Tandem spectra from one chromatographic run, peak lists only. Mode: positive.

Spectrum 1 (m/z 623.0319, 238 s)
strong (>30%): 540.0043 623.0318
medium (5-30%): 331.9417 351.9478 393.9601 413.9683 415.9630 455.9816 457.9766 475.9886 477.9824 541.0076 558.0122
weak (<5%): 287.9318 289.9274 329.9431 333.9372 353.9422 478.9843 559.0203

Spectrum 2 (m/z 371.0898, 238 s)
strong (>30%): 284.9929 299.0458
medium (5-30%): 72.9988 91.0137 149.0115 167.0244 169.0034 225.0189 266.9808 268.9598 269.9595 283.0122 285.9920 286.9904 300.0451 301.0456 303.0043 304.0046 369.2878
weak (<5%): 92.0149 109.0275 123.0432 250.9459 270.9539 281.0306 304.9990 355.0554 368.4115

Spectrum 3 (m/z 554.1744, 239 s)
strong (>30%): 223.0404 225.0202 284.9924 299.0451 355.0584 356.0588
medium (5-30%): 73.0000 91.0143 224.0407 226.0196 227.0083 266.9805 281.0322 285.9915 286.9917 297.0657 300.0455 301.0451 303.0045 357.0572 359.0135 371.0924 372.0910 373.0740 550.6299 551.6287 552.6357
weak (<5%): 167.0247

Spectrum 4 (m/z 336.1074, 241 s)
strong (>30%): 336.1071
medium (5-30%): 69.0211 97.0223 103.0347 123.0430 123.0777 151.0772 153.0596 169.0542 177.0646 193.0559 221.0919 277.1187 277.1612 278.1240 308.0729 319.1765 334.1543

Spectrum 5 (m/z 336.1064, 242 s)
strong (>30%): 336.1077
medium (5-30%): 97.0586 103.0341 109.0643 111.0396 123.0429 124.0448 137.0635 193.0569 209.0598 275.1052 277.1280 308.0763 334.1403
weak (<5%): 161.0626

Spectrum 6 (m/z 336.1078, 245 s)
strong (>30%): 336.1088
medium (5-30%): 123.0420 277.1250 279.1079 279.1322 308.0705
weak (<5%): 95.0078 97.0269 125.0157 134.0668 177.0571 179.0375 189.0928 234.1330 256.2491

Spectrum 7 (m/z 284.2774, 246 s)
strong (>30%): 284.2770
medium (5-30%): 83.0400 88.0317 102.0518 107.0462 109.0601
weak (<5%): 69.0214 74.0132 79.0082 81.0242 95.0431 97.0218 97.0596 100.0333 111.0403 116.0686 121.0644 125.0585 128.0683 135.0853 144.1070 149.0993 158.1251 159.0875 163.0796 172.1419 240.2488

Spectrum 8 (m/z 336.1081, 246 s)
strong (>30%): 336.1078
medium (5-30%): 97.0227 111.0437 124.9854 256.2460 277.1240 279.1010 308.0755
weak (<5%): 84.9850 109.0309 123.0033 209.0500 221.0929 277.1601 309.0711

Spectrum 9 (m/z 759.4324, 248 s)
strong (>30%): 759.4319
medium (5-30%): 184.0449 185.0887
weak (<5%): 111.0431 123.0050 123.0438 124.0492 137.0230 143.0365 167.0764 168.0787 186.0930 187.0963 195.0725 197.0542 211.0684 283.0984 293.1216 309.1506 323.1326 336.1016 345.1389 369.2133 371.2212 391.1985 575.3144 576.3329 756.4757

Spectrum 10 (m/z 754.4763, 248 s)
strong (>30%): 167.0763 185.0894 369.2170
medium (5-30%): 111.0403 143.0363 168.0825 184.0473 186.0941 327.1632 370.2174 553.3359 754.4783
weak (<5%): 97.0224 121.0609 125.0215 146.9455 168.0515 183.0751 203.1001 223.0720 313.1446 351.2019 352.2090 381.1793 437.2056 449.2408 554.3406 693.4872

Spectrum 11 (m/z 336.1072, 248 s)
strong (>30%): 336.1081
medium (5-30%): 97.0242 109.0606 123.0443 277.1240 277.1577
weak (<5%): 101.0157 133.0642 139.0402 147.0480 149.0596 151.0799 209.0501 219.1086 308.0782

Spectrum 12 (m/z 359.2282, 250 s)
strong (>30%): 359.2285
medium (5-30%): 87.9770 137.0612 151.1130 163.0465 169.0527 195.0760 268.0778 357.1427 357.2412
weak (<5%): 97.0236 109.0599 147.0471 148.9885 149.0643 176.0486 191.0389 197.0491 209.0552 223.0691 316.9167

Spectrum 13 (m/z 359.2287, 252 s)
strong (>30%): 359.2283
medium (5-30%): 109.0248 121.0286 125.0203 137.0228 137.0610 163.0826 268.0735 269.0794 286.0908 357.2491
weak (<5%): 87.9764 121.0615 125.0592 195.0681 303.1031 357.1848

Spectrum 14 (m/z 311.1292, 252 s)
strong (>30%): 268.0791
medium (5-30%): 97.0209 111.0047 123.0044 123.0414 125.0184 125.0584 137.0245 138.0309 142.0911 142.9041 149.0630 151.0762 153.0230 157.0466 179.0433 181.0543 183.0365 184.0834 189.0975 191.1181 207.1115 228.0920 251.0991 286.0902 309.1170 309.1548

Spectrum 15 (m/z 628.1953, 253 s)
strong (>30%): 223.0399 284.9919 299.0451 355.0583 356.0589
medium (5-30%): 91.0137 167.0248 224.0414 225.0202 285.9930 297.0658 300.0471 301.0437 303.0052 357.0557 359.0175 360.0172 361.0139 371.0898 372.0896 373.0725 429.0814
weak (<5%): 72.9985 226.0215 266.9809 281.0325 286.9905 430.0828

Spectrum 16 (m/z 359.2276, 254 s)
strong (>30%): 359.2315
medium (5-30%): 83.0043 121.0651 268.0817
weak (<5%): 94.0214 127.0471 149.0266 274.1350 299.1071 357.2467

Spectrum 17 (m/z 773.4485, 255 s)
strong (>30%): 773.4487
weak (<5%): 143.0376 167.0762 168.0785 181.0943 182.0970 184.0453 185.0891 186.0913 187.0934 199.1049 200.1135 370.2190 391.1995 405.2149 575.3170 589.3324 770.5033 771.5005

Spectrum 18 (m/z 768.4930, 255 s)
strong (>30%): 167.0766 185.0892 199.1067 369.2165 768.4941
medium (5-30%): 111.0412 125.0594 143.0358 168.0787 181.0935 186.0932 200.1116 203.1025 370.2177 383.2314
weak (<5%): 93.0267 121.0639 125.0213 149.0620 183.0738 197.0503 295.1756 327.1665 351.2027 365.2237 384.2394 553.3366 567.3525

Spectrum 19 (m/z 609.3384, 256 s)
strong (>30%): 609.3401
medium (5-30%): 607.3237
weak (<5%): 123.0044 137.0250 141.0564 181.0552 183.0361 197.0536 211.0663 223.0400 223.0763 225.0515 235.1082 251.1059 253.0824 255.0977 263.1019 293.1144 293.1497 308.1431 309.1495 311.1287 323.1356 325.1502 337.1141 353.1805 355.0676 579.9273

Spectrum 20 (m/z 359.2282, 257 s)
strong (>30%): 359.2271
medium (5-30%): 111.0038 137.0227 268.0760 357.2489
weak (<5%): 107.0474 121.0263 121.0633 165.0585 219.1152

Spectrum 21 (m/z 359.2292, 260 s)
strong (>30%): 359.2299
medium (5-30%): 189.0654 268.0804
weak (<5%): 104.9930 107.0473 116.0473 121.0668 123.0422 137.0997 149.0592 223.0601 303.1471 357.1379

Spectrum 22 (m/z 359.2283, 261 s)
strong (>30%): 359.2290
medium (5-30%): 125.0228 217.0663 268.0820
weak (<5%): 109.0617 135.0809 139.0418 209.0632 357.2119

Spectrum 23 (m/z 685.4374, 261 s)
strong (>30%): 685.4383
medium (5-30%): 123.0036 197.0524 209.0532 251.1040 293.1212 295.0968 369.1755 379.2002 381.1785 683.4225
weak (<5%): 183.0383 223.0694 253.0777 255.0979 261.0871 272.1011 295.1392 323.1349 325.1390 333.1546 341.1406 365.1792 367.1587 381.1481 385.1725 397.1811 683.3750

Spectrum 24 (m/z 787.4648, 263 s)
strong (>30%): 787.4648
weak (<5%): 122.0580 124.0497 125.0588 143.0369 167.0751 168.0794 181.0936 182.0961 184.0461 185.0887 186.0913 199.1065 200.1106 295.1365 383.2363 384.2346 405.2159 589.3329 590.3351 603.3552 783.5085 784.5105 785.5274

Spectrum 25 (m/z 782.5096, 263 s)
strong (>30%): 167.0766 181.0936 185.0893 199.1071 383.2331 782.5095
medium (5-30%): 111.0404 125.0595 143.0365 182.0966 186.0924 200.1100 203.1031 365.2224 369.2156 384.2366
weak (<5%): 93.0256 107.0437 121.0650 139.0764 149.0627 153.0939 163.0806 168.0802 327.1694 366.2197 567.3508 581.3668

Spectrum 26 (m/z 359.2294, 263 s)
strong (>30%): 359.2277
medium (5-30%): 109.0239 123.0437 137.0213 193.0580 357.2439
weak (<5%): 99.0005 109.0614 119.0466 154.0638 195.0709 209.0514 219.1137 268.0742

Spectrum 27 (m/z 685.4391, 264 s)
strong (>30%): 685.4360
medium (5-30%): 123.0057 179.0724 181.0539 183.0323 193.0568 235.1068 237.0878 251.0714 251.1030 255.0970 295.1000 339.1330 369.1743 683.3596 683.4334
weak (<5%): 97.0599 113.0222 197.0515 221.0974 296.1363 307.1347 345.1393 367.1605 383.1979 397.1747 399.1963 427.1948

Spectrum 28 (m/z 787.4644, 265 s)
strong (>30%): 184.0452 787.4666
medium (5-30%): 122.0580 123.0033 124.0492 137.0219 181.0585 185.0881 195.0663 197.0512 211.0685 237.0892 607.3830
weak (<5%): 125.0225 251.1149 255.0937 267.1011 271.0951 297.1110 349.1840 398.1804 415.1876 423.1969 443.1790 443.2090 663.4555 785.3828 785.5504

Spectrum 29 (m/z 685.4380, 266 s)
strong (>30%): 685.4376
medium (5-30%): 123.0047 123.0437 165.0190 179.0412 181.0585 209.0546 279.1038 295.1363 341.1392
weak (<5%): 137.0235 195.0719 223.1095 237.0892 247.0717 251.1036 253.0853 255.0991 265.0855 267.1104 296.0973 309.1174 325.1485 329.1408 353.1511 367.1635 501.2597 683.4271

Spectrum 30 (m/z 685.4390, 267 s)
strong (>30%): 685.4374
medium (5-30%): 123.0042 209.0553 237.0885 323.1293
weak (<5%): 136.0294 137.0214 193.0591 195.0722 197.0506 211.0654 223.0708 235.1087 238.0929 239.0663 239.1080 249.0843 269.1188 271.1010 279.1027 311.1340 341.1411 353.1409 379.1983 383.1965 413.1840 683.3615 683.4399

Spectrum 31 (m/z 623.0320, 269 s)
strong (>30%): 540.0035 623.0323
medium (5-30%): 123.0039 331.9381 351.9470 393.9619 413.9686 415.9629 455.9829 475.9868 477.9834 541.0067 558.0128
weak (<5%): 269.9181 289.9279 309.9330 349.9498 411.9692 416.9469 457.9762

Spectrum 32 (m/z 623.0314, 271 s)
strong (>30%): 477.9837 540.0040 623.0322
medium (5-30%): 329.9438 331.9415 351.9491 373.9529 393.9601 413.9694 415.9630 455.9795 457.9765 475.9879 541.0013 558.0175
weak (<5%): 123.0051 193.0534 269.9164 291.9212 391.9629 621.3025

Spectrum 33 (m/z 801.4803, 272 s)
strong (>30%): 801.4809
weak (<5%): 125.0584 167.0757 181.0934 182.0983 185.0899 199.1077 200.1094 201.1121 221.0928 383.2303 384.2359 405.2147 419.2319 603.3478 617.3721 798.5317 799.5427

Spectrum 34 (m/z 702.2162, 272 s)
strong (>30%): 223.0402 284.9919 299.0453 355.0577 356.0588 359.0166
medium (5-30%): 72.9988 91.0143 167.0255 224.0421 225.0200 226.0206 285.9926 297.0669 300.0448 301.0434 303.0030 357.0566 360.0188 361.0132 371.0907 372.0912 373.0710 429.0821 430.0796 431.0780 445.1117
weak (<5%): 286.9903

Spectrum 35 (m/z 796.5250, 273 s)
strong (>30%): 181.0942 185.0896 199.1067 796.5276
medium (5-30%): 125.0593 143.0363 167.0762 200.1095 383.2324 384.2358 397.2491
weak (<5%): 107.0452 111.0403 163.0801 182.0976 365.2213 366.2256 398.2514 581.3653

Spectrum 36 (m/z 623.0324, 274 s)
strong (>30%): 477.9830 540.0016 558.0125 623.0323
medium (5-30%): 289.9268 311.9312 331.9396 351.9494 393.9592 413.9673 415.9643 455.9822 457.9718 475.9857 541.0031
weak (<5%): 204.9469 290.9132 336.1057 353.9485 373.9538 414.9657 456.9843 494.0007

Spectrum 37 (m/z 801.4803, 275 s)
strong (>30%): 801.4808
medium (5-30%): 123.0039 139.0388 177.0624 193.0577 195.0687 199.1059 209.0595 219.0736 237.0893 255.1018 267.1012 311.1281 323.1321 329.1367 336.1077 353.1436 367.1624 379.1681 381.1389 381.1714 385.1714 385.2140 411.1859 419.2552 443.2272 453.1994 799.4111

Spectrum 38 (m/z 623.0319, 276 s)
strong (>30%): 540.0031 623.0323
medium (5-30%): 331.9374 333.9357 351.9502 393.9593 413.9653 415.9661 455.9825 475.9896 477.9840 541.0035 558.0137
weak (<5%): 197.0527 269.9162 287.9317 289.9241 373.9544 416.9605

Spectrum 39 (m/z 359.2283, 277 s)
strong (>30%): 359.2300
medium (5-30%): 268.0752 357.1352
weak (<5%): 97.0222 115.0372 123.0777 133.0695 357.2077 357.2465

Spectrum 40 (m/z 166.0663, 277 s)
strong (>30%): 124.0498
medium (5-30%): 81.0267 83.0155 121.0476 125.0324 125.0491 148.0541

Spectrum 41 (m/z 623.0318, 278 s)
strong (>30%): 540.0023 623.0308
medium (5-30%): 197.0537 289.9234 290.9091 331.9378 333.9345 351.9489 373.9556 393.9606 413.9703 415.9648 455.9804 457.9712 475.9886 477.9840 478.9848 541.0090 558.0137
weak (<5%): 237.0886 291.9233 332.9245 353.9450

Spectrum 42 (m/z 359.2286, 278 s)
strong (>30%): 359.2278
medium (5-30%): 87.9767 121.0649 357.1346
weak (<5%): 113.0186 123.0448 147.0857 175.1129 357.2135 357.2544

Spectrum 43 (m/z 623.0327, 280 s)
strong (>30%): 540.0038 623.0312
medium (5-30%): 331.9404 351.9478 393.9596 413.9680 415.9663 455.9816 457.9771 475.9861 477.9838 541.0023 558.0129
weak (<5%): 181.0533 478.9796

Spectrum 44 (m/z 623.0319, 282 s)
strong (>30%): 477.9843 540.0035 558.0148 623.0320
medium (5-30%): 393.9610 413.9671 415.9622 455.9797 457.9751 475.9917 478.9847 541.0061
weak (<5%): 237.0880 267.9218 269.9169 274.9152 287.9325 289.9289 290.9096 311.9287 329.9450 331.9399 351.9509 371.9577 395.9571 495.9909 559.0169 621.4135

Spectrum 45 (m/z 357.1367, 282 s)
strong (>30%): 355.2670 357.1387
medium (5-30%): 109.0614 113.0205 123.0818 153.0580 255.1192 268.0757

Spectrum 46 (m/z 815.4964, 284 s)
strong (>30%): 815.4968
medium (5-30%): 123.0046 199.1061 209.0550 255.0979
weak (<5%): 85.0573 95.0406 125.0596 181.0943 193.0546 211.0689 237.0913 255.1418 265.1170 281.1205 329.1375 337.1137 339.1652 341.1410 357.1379 358.1405 393.2128 399.1992 401.1725 409.1766 423.1885 437.2852 812.3976

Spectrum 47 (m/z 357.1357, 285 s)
strong (>30%): 357.1338
medium (5-30%): 87.9753 123.0010 123.0418 145.0677 151.0822 209.0563 268.0795 355.2689

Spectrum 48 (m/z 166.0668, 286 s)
strong (>30%): 124.0494
medium (5-30%): 81.0004 83.0148 120.0437 121.0508 125.0505 148.0535
weak (<5%): 122.0291

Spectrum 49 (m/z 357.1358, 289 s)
strong (>30%): 357.1339
medium (5-30%): 109.0647 112.0354 123.0788 131.0484 139.0415 153.0191 162.0643 183.0347 225.0887 355.2705

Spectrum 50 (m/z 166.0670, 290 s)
strong (>30%): 124.0501
medium (5-30%): 83.0140 107.0178 148.0530

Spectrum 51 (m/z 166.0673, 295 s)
strong (>30%): 124.0500
medium (5-30%): 83.0168 84.0204 120.0420 123.0428 125.0521 148.0489

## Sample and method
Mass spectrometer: impact HD
Run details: run type: pooled QC
Project: Pseudo-nitzschia multistriata
